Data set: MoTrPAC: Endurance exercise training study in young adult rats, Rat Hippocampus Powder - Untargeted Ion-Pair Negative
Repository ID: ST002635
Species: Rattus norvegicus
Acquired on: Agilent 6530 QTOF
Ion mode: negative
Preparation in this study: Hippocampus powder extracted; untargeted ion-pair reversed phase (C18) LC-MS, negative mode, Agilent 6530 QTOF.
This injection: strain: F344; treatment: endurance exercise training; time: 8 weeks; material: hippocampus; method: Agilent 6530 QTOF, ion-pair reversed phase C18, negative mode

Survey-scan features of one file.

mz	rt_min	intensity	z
978.660	6.10	1.0e3	-
750.776	6.11	1.9e3	-
124.992	6.11	1.8e3	-
135.895	6.11	1.6e3	-
652.800	6.11	1.6e3	-
766.742	6.13	1.3e3	-
553.138	6.13	9.1e2	-
906.811	6.18	1.3e3	-
792.872	6.18	1.0e3	-
574.935	6.20	2.7e3	-
694.894	6.20	2.2e3	-
596.917	6.20	2.1e3	-
878.930	6.20	1.9e3	-
814.853	6.20	1.7e3	-
752.953	6.20	1.5e3	-
688.876	6.20	1.3e3	-
716.877	6.20	1.2e3	-
1068.864	6.20	9.4e2	-
928.799	6.20	9.3e2	-
954.919	6.20	8.9e2	-
758.970	6.21	4.0e3	1
736.987	6.21	3.8e3	1
856.946	6.21	3.7e3	-
476.960	6.21	2.7e3	-
850.929	6.21	2.1e3	-
976.905	6.21	2.1e3	-
1034.965	6.21	1.8e3	-
1181.052	6.21	1.7e3	1
970.889	6.21	1.6e3	-
1132.941	6.21	1.6e3	-
872.912	6.21	1.3e3	-
808.834	6.21	1.2e3	-
1074.883	6.21	1.1e3	-
912.832	6.21	1.1e3	-
779.081	6.23	4.1e3	1
921.022	6.23	4.0e3	1
357.000	6.23	1.7e3	-
1012.983	6.23	1.5e3	1
153.869	6.23	1.5e3	-
1138.956	6.23	1.3e3	-
